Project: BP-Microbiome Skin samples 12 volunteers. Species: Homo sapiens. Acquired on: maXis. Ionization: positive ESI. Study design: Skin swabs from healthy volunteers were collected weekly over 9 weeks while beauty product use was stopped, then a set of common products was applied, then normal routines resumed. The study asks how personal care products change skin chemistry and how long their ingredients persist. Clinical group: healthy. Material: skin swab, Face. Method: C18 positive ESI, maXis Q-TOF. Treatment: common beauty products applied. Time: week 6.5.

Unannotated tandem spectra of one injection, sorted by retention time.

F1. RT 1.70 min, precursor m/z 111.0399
81.5241:42 87.0049:31 90.5242:34 93.0323:27 98.5123:100 99.0159:24 99.5150:40 99.5308:33 107.5189:32

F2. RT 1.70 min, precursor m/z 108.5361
86.5034:23 98.5136:100 106.1812:7

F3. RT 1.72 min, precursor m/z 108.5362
87.0033:41 98.5128:100 98.5318:53 99.1504:29 99.2831:8

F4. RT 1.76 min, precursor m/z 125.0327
81.0133:82 113.0380:94 125.0325:100

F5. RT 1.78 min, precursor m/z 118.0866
100.0452:30 118.0874:100

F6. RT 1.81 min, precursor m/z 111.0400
74.9752:32 79.0155:43 87.0052:8 88.0254:56 91.0299:30 91.0470:7 96.0105:51 99.0145:100 99.0851:10

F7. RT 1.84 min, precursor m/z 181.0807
105.9539:38 113.9631:47 129.9594:42 141.9578:100 145.9275:47 147.9686:49 148.9763:36 156.1282:45 159.9680:91 163.1201:27 177.9769:33

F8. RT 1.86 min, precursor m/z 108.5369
90.9502:71 96.0378:27 96.1021:49 105.0126:100

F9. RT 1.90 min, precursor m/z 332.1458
105.0310:37 149.0629:100 149.1244:11 149.1414:15 149.9606:21 150.8993:15 165.2087:5 171.1145:45 205.0726:9 225.1023:44 258.7928:5 263.0249:50 267.0737:29 289.2468:27 315.1172:49 317.2771:28 327.6866:21

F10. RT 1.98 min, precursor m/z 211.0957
101.0238:4 105.0412:40 105.0677:35 149.0580:100 169.9411:37 175.1004:30 186.9558:31 194.9993:44 195.1223:66

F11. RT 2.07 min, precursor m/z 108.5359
87.0033:63 88.9837:48 88.9968:22 98.5137:100 99.1920:21 103.2660:28 104.3720:13

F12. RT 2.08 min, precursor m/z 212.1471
107.0741:30 149.0593:100 149.1317:43 151.0948:35 163.0668:35 167.0690:34 168.1036:33 193.9985:35 195.0993:48 195.1262:28

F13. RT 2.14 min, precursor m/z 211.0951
105.0331:100 123.9148:5 133.0850:29 143.9936:52 147.1163:32 147.1934:9 149.0564:39 149.0855:39 155.9544:60 167.0073:40 195.0576:28 195.1381:48

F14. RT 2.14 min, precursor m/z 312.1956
99.1148:41 122.8373:5 139.1121:41 166.1427:5 248.1715:100 251.1209:31 258.2750:15 264.0738:27 266.1883:41 284.9857:31 312.1927:76

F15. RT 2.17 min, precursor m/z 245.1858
107.0885:84 120.0834:100 132.0253:58 141.0886:54 149.0952:48 169.9307:9 185.0824:96 187.0973:58 192.0376:25 194.0760:90 200.1237:52 209.0803:80 211.1118:46 228.1309:72 229.1047:59

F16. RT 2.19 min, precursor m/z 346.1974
126.0595:22 136.0761:27 141.1005:23 142.0656:30 151.1095:36 153.0521:41 153.0882:24 154.0611:25 155.0595:20 163.0719:27 165.0504:24 166.1273:28 169.0974:26 172.0754:21 176.0989:22 177.0208:20 177.1160:25 182.0711:18 182.0899:16 183.1134:24 185.0810:100 186.0828:29 215.0671:18 227.0932:17 228.1339:16 241.0889:25 258.0419:18 300.1292:16 312.1635:15 318.0922:27 329.1782:24 330.1744:30 331.2880:22 332.3236:26 344.1100:16 346.1927:29

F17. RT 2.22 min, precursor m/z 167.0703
84.9573:13 87.0441:52 93.0343:46 94.9442:25 98.9546:37 120.9892:58 125.1016:36 125.9859:55 131.0586:44 132.0779:46 143.9889:11 148.9909:44 151.0961:91 167.0706:100

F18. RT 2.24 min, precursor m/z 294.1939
91.0546:30 93.0669:49 101.0659:28 116.0143:28 116.0721:45 117.0895:17 132.0678:21 136.0738:26 160.0617:81 161.0600:43 162.0252:31 162.0986:21 165.0862:37 167.0650:43 170.2004:35 175.1400:17 178.0698:31 179.0553:38 180.0515:41 193.1411:100 202.1085:39 215.1195:32 221.1176:25 233.0726:30 238.1532:35 246.1558:42 246.9486:43 247.0955:49 255.1155:28 259.1288:38 261.1198:41 274.0385:22 274.9211:17 276.0925:40 279.1896:36 282.2405:38

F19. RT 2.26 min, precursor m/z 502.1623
105.8537:48 106.0829:21 130.0501:42 137.0599:83 138.0624:33 140.0634:36 146.0597:34 157.8419:25 207.0588:30 238.0888:36 241.0827:30 245.1152:25 257.0402:30 257.0944:23 267.1226:32 281.1295:35 285.0664:28 285.1100:24 288.1154:38 299.1141:23 301.0874:30 303.1157:27 328.1440:24 346.0525:30 370.1287:28 401.1224:31 403.0797:30 412.1185:37 415.0368:35 438.9337:30 457.1912:34 480.1452:23 495.8752:26 499.2231:38 499.8674:27 502.1625:100

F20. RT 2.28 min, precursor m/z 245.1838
86.0953:70 125.0616:53 132.0254:42 132.1031:48 153.0918:50 172.2138:37 183.1000:24 193.1215:58 202.9743:37 211.1033:66 230.1472:42 245.1832:100

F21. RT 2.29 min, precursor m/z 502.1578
86.0953:34 114.0995:34 137.0589:56 159.0657:44 169.0561:38 177.0156:42 183.0651:45 185.0798:42 186.0818:48 203.0452:37 206.0504:33 241.1044:39 241.1384:28 245.0882:45 249.0243:30 257.1104:33 273.1672:26 275.0301:31 283.1164:42 283.1498:43 285.1537:31 286.1819:31 293.0971:35 295.9937:31 301.0806:48 314.1584:31 317.0785:46 327.0539:31 381.1595:31 382.0837:39 392.2182:34 396.0346:44 409.9980:38 414.1141:56 467.1877:46 502.1633:100

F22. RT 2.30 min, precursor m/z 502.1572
127.9391:33 156.0762:22 167.0691:27 167.1333:30 217.0776:25 217.1215:20 261.8496:6 276.0860:30 278.1278:28 283.1498:21 284.9355:23 287.1580:23 303.0811:29 308.1271:11 313.0740:10 358.0816:25 360.1611:21 369.1121:19 375.0249:29 377.0295:21 379.9688:19 394.4063:5 411.1218:21 413.2609:6 425.1948:12 435.3510:17 441.3027:27 442.1718:24 457.1488:22 502.1614:100

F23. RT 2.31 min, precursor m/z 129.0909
98.5122:100

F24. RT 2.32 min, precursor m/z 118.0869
100.9560:25 118.0884:100

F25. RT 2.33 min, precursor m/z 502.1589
177.0183:20 189.0549:25 200.1351:16 204.0832:35 216.9341:17 235.1167:28 243.1181:13 255.0141:25 257.1008:7 257.1454:32 258.1091:25 261.0878:29 275.0729:23 279.0768:23 279.1200:30 284.1609:22 301.1599:23 309.1295:25 317.0897:21 336.0597:24 361.0030:25 386.9760:9 413.1438:28 424.0438:15 427.3825:18 440.0717:33 445.1238:19 471.1060:27 480.2586:30 486.1273:25 490.0272:20 496.2695:8 497.7364:14 499.1522:19 499.4187:27 502.1570:100

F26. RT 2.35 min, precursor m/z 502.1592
82.0347:4 137.0216:12 184.0669:8 190.0483:11 194.0816:11 219.0237:4 230.1018:9 240.0991:11 244.7854:5 257.1016:13 259.1704:14 261.1648:3 285.0059:10 301.9952:4 317.0825:19 321.0560:11 323.0681:11 402.0745:8 406.8361:11 413.2446:8 434.7538:13 450.7150:11 468.1590:9 471.1230:12 496.5748:6 498.0555:5 499.8451:5 499.8806:2 502.1625:100

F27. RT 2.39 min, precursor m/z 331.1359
105.0352:17 114.0868:11 118.0855:7 120.0769:24 126.0528:18 149.0580:100 150.0630:9 151.0386:12 167.9825:25 175.1032:18 176.1069:23 201.1150:19 202.0435:12 203.1017:20 205.1979:23 240.9933:31 244.1420:22 249.1152:22 273.0161:14 273.0653:22 274.0385:23 284.9355:22 295.0811:23 307.0497:18 319.1035:11 329.1278:11 329.1964:17 331.1316:65

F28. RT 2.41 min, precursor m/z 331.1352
106.0358:7 117.0616:6 121.0286:2 124.9260:8 132.1008:7 149.0603:24 150.0581:5 150.1580:3 155.1041:7 181.0453:8 189.1150:5 201.1178:6 228.1608:6 228.1696:5 230.1441:9 270.0646:9 272.0512:9 274.0748:11 277.1771:5 290.8857:5 293.1787:5 298.1374:2 313.3062:8 328.0288:4 328.9331:3 331.1352:100

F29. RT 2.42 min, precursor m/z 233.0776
85.0251:25 98.9784:33 111.0392:29 129.0681:17 135.1155:41 157.0512:50 157.0936:52 171.0756:36 173.0888:52 197.0786:44 199.0959:25 215.0176:29 215.0905:38 217.1010:40 217.1391:44 222.0824:43 233.0760:100

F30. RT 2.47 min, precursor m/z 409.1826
111.0559:39 117.0874:9 123.0445:44 136.0761:47 173.1541:20 191.1735:31 205.0498:35 220.9343:48 227.1741:49 233.0939:23 235.1501:41 245.1120:27 251.0958:51 276.1388:30 278.1678:38 297.0582:26 312.1776:26 324.2018:35 335.1636:24 339.1752:36 341.2396:13 374.0899:29 389.8868:47 391.3563:24 406.7198:14 407.6825:15 409.1869:100

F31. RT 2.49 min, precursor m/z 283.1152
99.0495:28 131.0700:28 133.1011:29 135.1709:30 139.0558:33 189.0957:28 197.0952:30 203.1300:28 207.1360:21 217.0804:16 223.1649:29 244.1326:25 261.0555:44 264.1610:31 265.0341:5 265.1432:38 265.9346:10 266.1421:27 266.2037:32 267.1159:28 277.0380:31 281.1494:37 283.1148:100

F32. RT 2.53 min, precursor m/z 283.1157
95.8840:9 103.8953:15 107.0824:10 108.8899:6 111.0454:28 131.0905:21 135.1155:28 162.9527:23 167.0742:20 198.8771:10 199.0594:24 205.0527:12 209.1897:20 216.1881:29 219.0179:15 219.1385:20 221.1531:25 227.1921:18 239.0560:28 240.1669:27 241.0797:19 249.1466:19 251.0864:25 257.2825:17 259.0232:9 260.0256:14 260.0513:26 261.0589:18 265.1346:16 265.1929:22 266.0287:26 266.9049:25 267.1452:22 281.1229:35 283.1129:100

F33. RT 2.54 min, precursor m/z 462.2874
85.0324:16 89.0569:10 111.0456:13 122.0674:10 123.0908:18 127.0390:13 128.1011:12 131.0837:13 133.0842:19 143.0863:12 147.0802:10 149.1002:14 153.1298:11 159.1158:11 161.0928:10 174.1260:11 186.1360:13 189.1204:12 191.1406:12 193.0855:15 231.1344:11 235.1329:15 247.1327:17 265.1404:100 266.1456:13 273.1376:11 277.1010:12 283.1531:10 285.8826:10 305.9500:11 353.0996:10 353.1780:12 386.1356:11 420.8525:11 445.2564:26 453.1028:14

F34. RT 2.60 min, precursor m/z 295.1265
112.1017:19 139.0478:17 139.0700:17 149.0249:17 155.0769:15 163.0644:9 165.0607:5 165.0837:14 171.9895:5 173.0731:17 206.9130:10 223.0641:12 232.1389:11 233.1304:17 239.0899:14 241.1445:14 245.0748:17 259.1545:8 259.2057:15 261.1319:13 277.2665:14 279.1432:14 293.1550:21 295.1284:100

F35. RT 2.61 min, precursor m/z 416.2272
107.0845:30 113.0699:15 133.0817:35 135.0970:39 159.0631:22 167.0820:15 168.0701:23 177.1066:23 184.0184:33 193.0721:27 202.1058:29 203.0763:21 211.0975:27 216.1232:50 217.1215:27 224.1134:21 246.0623:14 251.1148:21 256.0405:20 259.1129:23 263.0928:29 265.1185:30 281.1496:18 283.1565:32 302.1889:30 311.1425:35 323.1075:41 331.1361:25 337.0991:24 349.1696:29 373.0104:19 381.1245:23 386.1122:25 399.9529:27 400.2113:15 416.2234:100

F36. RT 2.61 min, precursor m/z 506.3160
131.0723:46 133.0862:100 140.0705:36 145.0860:36 146.0862:35 161.0197:47 163.0695:40 165.0939:34 177.1125:40 182.0498:34 207.1189:33 215.9836:27 247.0581:42 262.0910:31 276.1191:36 277.1176:47 277.1639:52 279.1599:38 291.0906:28 291.1129:47 297.0515:27 302.2165:35 304.0891:41 326.0982:27 404.8899:52 418.1572:29 457.2424:32 461.1231:41 462.9777:30 473.2312:36 489.2925:54 489.3453:45 490.1636:29 490.2962:28 503.2288:36 506.3161:76

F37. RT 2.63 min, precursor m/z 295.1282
116.0422:30 133.0507:61 139.0536:40 155.0646:31 166.0788:7 173.1464:20 193.1081:16 202.1115:19 217.1362:24 230.0748:35 233.0970:29 237.1665:41 261.0558:11 277.0878:23 277.1110:16 293.1823:46 295.1311:100

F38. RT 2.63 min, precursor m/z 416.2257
89.0625:100 100.0393:5 109.0643:40 116.0722:37 140.0635:35 145.0668:47 159.0657:36 165.1246:25 175.0349:37 178.1097:40 202.1066:36 207.0818:29 215.1401:22 216.1207:91 249.0808:35 249.9066:52 257.1388:43 271.1732:46 284.1978:26 299.1177:33 308.1411:19 348.3159:19 354.0005:39 371.2196:41 380.0929:9 387.6842:40 396.2245:8 398.2373:29 401.1425:27 411.2388:50 414.2112:47 416.2245:81

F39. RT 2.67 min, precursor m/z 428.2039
104.1061:100 162.0277:30 166.0889:36 176.1042:34 179.0713:21 184.0076:19 184.0724:49 187.0755:37 205.1438:47 247.1361:25 253.0811:24 253.1064:12 259.1416:12 267.1128:8 283.1062:16 288.1491:25 293.1378:17 319.2064:21 323.3076:24 331.1469:21 341.2029:24 354.9922:32 355.9892:30 357.2018:27 358.1228:20 369.2227:28 376.4081:27 377.1722:16 385.2492:20 389.1492:25 410.2012:25 412.1622:25 413.6730:33 428.2071:99

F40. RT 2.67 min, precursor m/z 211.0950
105.0290:42 106.0399:57 112.1395:19 124.0853:40 129.0568:33 133.1172:43 137.0565:36 149.0594:100 151.1168:28 154.1919:53 164.0457:13 169.0198:33 171.0079:48 175.1426:49 193.1190:43 195.1132:86
